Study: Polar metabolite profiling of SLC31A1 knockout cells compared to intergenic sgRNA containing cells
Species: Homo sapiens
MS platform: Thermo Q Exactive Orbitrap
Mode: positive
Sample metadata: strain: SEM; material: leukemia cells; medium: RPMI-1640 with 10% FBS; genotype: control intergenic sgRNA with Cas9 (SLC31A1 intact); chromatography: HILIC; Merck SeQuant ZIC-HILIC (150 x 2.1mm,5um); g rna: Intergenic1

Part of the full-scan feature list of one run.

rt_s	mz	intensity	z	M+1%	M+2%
259	149.082	2.1e5	-	-	-
259	209.103	2.0e5	-	-	-
259	115.087	2.0e5	-	-	-
259	139.098	2.0e5	-	-	-
259	145.097	2.0e5	-	-	-
259	168.113	1.9e5	-	-	-
259	192.088	1.9e5	-	-	-
259	185.103	1.8e5	-	-	-
259	186.087	1.8e5	-	-	-
259	182.092	1.7e5	-	-	-
259	131.081	1.7e5	-	-	-
259	87.055	1.6e5	-	-	-
259	168.077	1.6e5	-	-	-
259	153.077	1.6e5	-	-	-
259	164.093	1.6e5	-	-	-
259	309.065	1.5e5	-	-	-
259	130.050	1.5e5	-	-	-
259	142.097	1.5e5	-	-	-
259	181.072	1.4e5	-	-	-
259	180.077	1.4e5	-	-	-
259	212.114	1.4e5	-	-	-
259	199.071	1.3e5	-	-	-
259	236.114	1.3e5	-	-	-
259	150.102	1.3e5	-	-	-
259	169.072	1.2e5	-	-	-
259	100.050	1.2e5	-	-	-
259	89.071	1.2e5	-	-	-
259	182.104	1.2e5	-	-	-
259	127.061	1.1e5	-	-	-
259	171.088	1.1e5	-	-	-
259	184.108	1.1e5	-	-	-
259	210.098	1.1e5	-	-	-
259	211.119	1.1e5	-	-	-
259	161.082	1.1e5	-	-	-
259	130.061	1.1e5	-	-	-
259	198.087	1.0e5	-	-	-
259	154.061	1.0e5	-	-	-
259	139.061	1.0e5	-	-	-
260	830.903	1.1e5	-	-	-
260	173.082	1.0e5	-	-	-
261	136.062	9.3e5	1	7	-
261	165.066	1.2e5	-	-	-
262	337.031	3.6e5	-	-	-
262	319.020	2.1e5	-	-	-
262	168.011	2.0e5	-	-	-
262	414.234	1.8e5	-	-	-
262	208.119	1.8e5	-	-	-
262	221.059	1.6e5	-	-	-
262	107.060	1.3e5	-	-	-
262	175.098	1.2e5	-	-	-
263	187.071	2.7e5	-	-	-
263	143.086	2.5e5	-	-	-
263	413.786	2.2e5	-	-	-
263	260.076	2.0e5	-	-	-
264	144.065	2.1e5	-	-	-
264	869.942	2.0e5	1	46	-
264	178.050	1.7e5	-	-	-
264	143.089	1.1e5	-	-	-
266	210.134	1.1e5	-	-	-
267	414.224	2.2e5	-	-	-
267	103.500	2.1e5	-	-	-
268	157.061	1.0e6	1	11	-
268	413.781	2.9e5	-	-	-
268	363.106	2.2e5	-	-	-
268	137.023	1.6e5	-	-	-
269	89.997	9.6e5	-	-	-
269	155.081	8.5e5	-	-	-
269	139.050	5.5e5	-	-	-
269	244.053	3.5e5	-	-	-
269	89.995	3.1e5	-	-	-
269	200.055	1.9e5	-	-	-
270	225.039	5.1e5	1	15	-
270	247.115	1.1e5	-	-	-
271	491.982	7.7e5	-	-	-
271	173.092	7.5e5	1	8	-
271	457.200	3.8e5	1	17	-
273	197.044	1.8e5	-	-	-
274	413.776	2.8e5	-	-	-
275	218.139	5.1e5	1	10	-
276	134.045	1.0e5	-	-	-
277	205.064	1.0e5	-	-	-
278	90.108	3.8e5	-	-	-
278	128.034	1.8e5	-	-	-
279	101.071	3.3e5	-	-	-
279	118.082	1.4e5	-	-	-
281	414.985	1.6e5	-	-	-
281	413.943	1.5e5	-	-	-
282	414.050	2.2e5	-	-	-
283	162.055	8.5e5	1	12	-
283	241.154	4.3e5	-	-	-
283	414.234	3.6e5	-	-	-
283	193.083	1.5e5	-	-	-
283	415.978	1.1e5	-	-	-
284	180.065	7.3e5	1	13	-
284	129.104	4.7e5	-	-	-
285	120.081	5.5e5	-	-	-
285	90.108	3.6e5	-	-	-
285	125.090	1.1e5	-	-	-
289	112.087	1.1e6	-	-	-
289	124.087	9.6e5	-	-	-
289	140.082	7.5e5	-	-	-
289	137.082	6.9e5	-	-	-
289	154.097	5.0e5	-	-	-
289	136.087	4.4e5	-	-	-
289	151.098	4.4e5	-	-	-
289	122.071	3.5e5	-	-	-
289	85.076	3.2e5	-	-	-
289	170.092	3.2e5	-	-	-
289	163.098	3.0e5	-	-	-
289	126.066	2.9e5	-	-	-
289	113.071	2.8e5	-	-	-
289	138.066	2.6e5	-	-	-
289	117.066	2.6e5	-	-	-
289	166.097	2.4e5	-	-	-
289	127.086	2.2e5	-	-	-
289	152.082	2.1e5	-	-	-
289	138.102	2.1e5	-	-	-
289	95.060	2.1e5	-	-	-
289	125.082	2.0e5	-	-	-
289	241.028	1.9e5	-	-	-
289	207.124	1.6e5	-	-	-
289	139.087	1.1e5	-	-	-
289	137.071	1.1e5	-	-	-
290	202.107	4.6e5	-	-	-
291	192.086	7.6e5	-	-	-
291	229.154	1.2e5	-	-	-
292	201.087	8.0e5	-	-	-
294	228.243	1.4e5	-	-	-
296	129.108	1.9e5	-	-	-
297	810.008	3.8e5	-	-	-
297	414.979	2.5e5	-	-	-
297	184.097	1.9e5	-	-	-
297	120.084	1.1e5	-	-	-
298	417.996	3.6e5	1	27	-
298	176.105	1.9e5	-	-	-
299	176.121	2.1e5	-	-	-
299	144.081	1.4e5	-	-	-
299	129.144	1.0e5	-	-	-
300	217.140	4.3e5	-	-	-
300	129.099	2.2e5	-	-	-
300	129.101	1.5e5	-	-	-
300	190.086	1.5e5	-	-	-
300	176.175	1.0e5	-	-	-
301	89.995	4.7e5	-	-	-
301	158.090	4.0e5	-	-	-
301	118.065	3.8e5	-	-	-
301	152.108	3.0e5	-	-	-
301	199.116	2.8e5	-	-	-
301	175.116	2.2e5	-	-	-
301	171.103	1.7e5	-	-	-
301	127.098	1.2e5	-	-	-
301	310.128	1.0e5	-	-	-
302	140.107	7.3e5	-	-	-
302	413.960	3.6e5	-	-	-
302	810.054	2.6e5	-	-	-
302	114.073	1.8e5	-	-	-
302	131.049	1.7e5	-	-	-
302	572.084	1.6e5	-	-	-
304	140.079	3.3e5	-	-	-
304	103.054	2.2e5	-	-	-
304	178.118	1.7e5	-	-	-
305	124.085	5.6e5	-	-	-
305	418.008	4.0e5	-	-	-
305	101.071	3.7e5	-	-	-
305	125.097	1.7e5	-	-	-
305	152.082	1.4e5	-	-	-
306	379.971	7.2e5	-	-	-
306	231.097	3.2e5	-	-	-
306	413.789	2.2e5	-	-	-
306	90.218	1.7e5	-	-	-
306	151.061	1.1e5	-	-	-
307	129.066	9.1e5	-	-	-
307	413.943	1.5e5	-	-	-
307	207.113	1.4e5	-	-	-
309	413.968	6.6e5	-	-	-
310	414.221	3.3e5	-	-	-
310	415.978	1.2e5	-	-	-
310	397.981	1.1e5	-	-	-
310	328.139	1.0e5	-	-	-
312	123.080	6.2e5	-	-	-
313	415.972	1.7e5	-	-	-
313	350.986	1.6e5	-	-	-
314	90.108	4.8e5	-	-	-
314	158.124	1.6e5	-	-	-
315	103.500	3.2e5	-	-	-
315	814.973	2.1e5	-	-	-
316	413.776	3.9e5	1	22	-
316	395.994	1.2e5	-	-	-
316	90.219	1.1e5	-	-	-
317	396.979	5.0e5	-	-	-
319	380.963	3.8e5	-	-	-
319	184.006	1.7e5	-	-	-
320	111.055	6.5e5	-	-	-
321	309.126	1.1e6	1	17	-
321	198.087	7.8e5	1	11	-
321	403.004	7.5e5	1	23	-
321	132.102	4.1e5	-	-	-
321	160.043	4.1e5	-	-	-
321	245.095	2.5e5	-	-	-
321	243.061	2.4e5	-	-	-
322	215.066	1.1e6	1	12	-
322	171.076	6.5e5	-	-	-
322	398.976	4.4e5	-	-	-
322	184.060	2.8e5	-	-	-
322	335.006	2.8e5	-	-	-
322	197.092	2.2e5	-	-	-
322	183.076	2.2e5	-	-	-
322	112.084	1.3e5	-	-	-
322	238.034	1.2e5	-	-	-
322	199.983	1.2e5	-	-	-
322	196.060	1.2e5	-	-	-
322	275.076	1.2e5	-	-	-
322	335.106	1.1e5	-	-	-
322	166.050	1.0e5	-	-	-
322	185.044	1.0e5	-	-	-
323	123.055	5.8e5	-	-	-
323	127.050	5.8e5	-	-	-
323	214.071	5.3e5	-	-	-
323	231.061	2.8e5	-	-	-
323	199.071	2.6e5	-	-	-
323	180.065	2.0e5	-	-	-
323	103.039	2.0e5	-	-	-
323	146.081	1.9e5	-	-	-
323	226.132	1.8e5	-	-	-
323	197.056	1.6e5	-	-	-
323	156.102	1.4e5	-	-	-
323	229.082	1.1e5	-	-	-
323	158.109	1.1e5	-	-	-
323	337.003	1.0e5	-	-	-
323	217.082	1.0e5	-	-	-
324	345.086	9.6e5	1	20	-
324	124.039	5.4e5	-	-	-
324	142.063	4.6e5	-	-	-
324	168.065	2.7e5	-	-	-
324	258.097	1.3e5	-	-	-
324	98.096	1.1e5	-	-	-
325	276.144	1.1e6	1	12	-
325	148.060	1.1e6	1	8	6
325	137.071	1.0e6	1	10	-
325	174.090	4.2e5	-	-	-
325	447.972	2.8e5	1	24	-
325	191.048	1.9e5	-	-	-
325	117.085	1.6e5	-	-	-
325	260.076	1.5e5	-	-	-
325	134.081	1.4e5	-	-	-
325	188.049	1.3e5	-	-	-
327	251.069	2.1e5	-	-	-
327	213.087	1.9e5	-	-	-
327	492.985	1.7e5	-	-	-
327	217.070	1.6e5	-	-	-
327	173.102	1.5e5	-	-	-
327	202.067	1.2e5	-	-	-
327	112.052	1.0e5	-	-	-
327	363.107	1.0e5	-	-	-
327	89.071	1.0e5	-	-	-
328	364.989	4.1e5	-	-	-
328	274.092	3.0e5	-	-	-
328	289.212	1.7e5	-	-	-
328	82.052	1.5e5	-	-	-
328	152.082	1.3e5	-	-	-
328	154.098	1.3e5	-	-	-
328	242.066	1.2e5	-	-	-
329	249.087	1.0e6	1	27	-
329	144.102	3.6e5	-	-	-
329	132.096	2.0e5	-	-	-
329	139.112	1.4e5	-	-	-
329	114.066	1.1e5	-	-	-
330	130.069	3.0e5	-	-	-
330	158.124	1.9e5	-	-	-
330	158.112	1.8e5	-	-	-
330	245.077	1.6e5	-	-	-
331	124.087	9.2e5	-	-	-
331	788.614	4.3e5	-	-	-
331	132.097	3.2e5	-	-	-
331	234.097	1.7e5	-	-	-
331	185.056	1.4e5	-	-	-
331	361.168	1.3e5	-	-	-
331	245.113	1.2e5	-	-	-
331	192.065	1.1e5	-	-	-
332	373.168	2.3e5	-	-	-
332	212.084	1.7e5	-	-	-
332	132.065	1.1e5	-	-	-
332	703.572	1.1e5	-	-	-
334	132.097	4.0e5	-	-	-
334	139.113	3.3e5	-	-	-
334	169.061	3.2e5	-	-	-
334	374.144	3.2e5	-	-	-
334	528.074	2.5e5	1	23	-
334	139.050	2.2e5	-	-	-
334	283.092	1.6e5	-	-	-
334	132.109	1.5e5	-	-	-
334	302.052	1.1e5	-	-	-
335	138.122	2.8e5	-	-	-
335	209.092	2.4e5	-	-	-
335	381.161	2.2e5	-	-	-
335	535.091	2.1e5	-	-	-
335	212.055	1.5e5	-	-	-
335	91.113	1.1e5	-	-	-
335	210.076	1.1e5	-	-	-
336	173.128	6.2e5	-	-	-
336	289.136	5.9e5	-	-	-
336	180.146	5.7e5	-	-	-
336	91.107	4.9e5	-	-	-
336	140.082	3.3e5	-	-	-
336	136.087	3.2e5	-	-	-
336	158.125	2.3e5	-	-	-
336	272.041	1.6e5	-	-	-
336	125.082	1.4e5	-	-	-
336	186.124	1.1e5	-	-	-
337	301.048	7.7e5	-	-	-
337	230.066	5.4e5	-	-	-
337	215.065	4.2e5	-	-	-
337	169.049	3.2e5	-	-	-
337	158.112	1.7e5	-	-	-
337	87.044	1.6e5	-	-	-
338	137.023	8.1e5	1	8	-
338	188.092	3.9e5	-	-	-
338	139.075	1.5e5	-	-	-
338	140.071	1.4e5	-	-	-
338	179.034	1.3e5	-	-	-
338	114.055	1.3e5	-	-	-
338	158.065	1.2e5	-	-	-
339	256.081	1.7e5	-	-	-
339	123.044	1.6e5	-	-	-
339	201.052	1.6e5	-	-	-
339	71.013	1.2e5	-	-	-
340	352.162	2.4e5	-	-	-
340	207.149	1.3e5	-	-	-
340	132.143	1.2e5	-	-	-
340	139.163	1.1e5	-	-	-
342	156.065	4.2e5	-	-	-
342	206.102	2.6e5	-	-	-
342	362.973	1.5e5	-	-	-
342	170.045	1.4e5	-	-	-
342	762.593	1.2e5	-	-	-
342	112.039	1.2e5	-	-	-
342	787.601	1.1e5	-	-	-
342	296.060	1.1e5	-	-	-
343	129.105	8.8e5	-	-	-
343	144.065	3.4e5	-	-	-
343	141.055	1.8e5	-	-	-
343	398.010	1.8e5	-	-	-
343	156.037	1.3e5	-	-	-
344	459.974	1.5e5	-	-	-
344	246.097	1.2e5	-	-	-
344	71.013	1.2e5	-	-	-
345	151.039	5.1e5	1	10	-
345	238.071	5.0e5	1	14	-
345	140.034	3.1e5	-	-	-
345	789.617	2.7e5	-	-	-
345	215.139	2.1e5	-	-	-
345	138.055	1.7e5	-	-	-
345	253.011	1.3e5	-	-	-
345	107.049	1.3e5	-	-	-
345	100.112	1.0e5	-	-	-
346	318.118	5.9e5	1	14	-
346	215.066	4.0e5	-	-	-
346	76.076	3.1e5	-	-	-
346	212.105	1.7e5	-	-	-
346	227.055	1.6e5	-	-	-
346	127.039	1.3e5	-	-	-
347	129.105	9.9e5	-	-	-
347	174.076	5.9e5	-	-	-
347	237.037	5.4e5	-	-	-
347	301.136	2.8e5	-	-	-
347	385.159	1.6e5	-	-	-
347	85.028	1.5e5	-	-	-
347	215.041	1.4e5	-	-	-
347	227.139	1.3e5	-	-	-
347	163.071	1.2e5	-	-	-
347	112.050	1.1e5	-	-	-
348	157.061	6.3e5	-	-	-
348	200.055	3.7e5	-	-	-
348	115.123	1.9e5	-	-	-
348	569.959	1.1e5	-	-	-
350	212.084	2.1e5	-	-	-
350	260.113	1.9e5	-	-	-
350	190.071	1.8e5	-	-	-
350	236.076	1.2e5	-	-	-
351	216.086	3.0e5	-	-	-
351	367.005	1.2e5	-	-	-
352	112.087	7.1e5	-	-	-
352	101.071	6.2e5	-	-	-
352	140.082	3.2e5	-	-	-
352	98.071	2.9e5	-	-	-
352	158.045	2.5e5	-	-	-
352	230.140	1.9e5	-	-	-
352	126.066	1.3e5	-	-	-
353	119.090	8.9e5	-	-	-
353	222.097	5.7e5	-	-	-
353	247.166	4.0e5	-	-	-
353	116.071	1.9e5	-	-	-
353	132.066	1.7e5	-	-	-
353	365.996	1.3e5	-	-	-
354	178.050	4.8e5	1	12	-
354	130.086	2.8e5	-	-	-
354	380.984	2.3e5	-	-	-
354	450.933	2.1e5	-	-	-
355	760.582	4.4e5	-	-	-
355	130.050	3.1e5	-	-	-
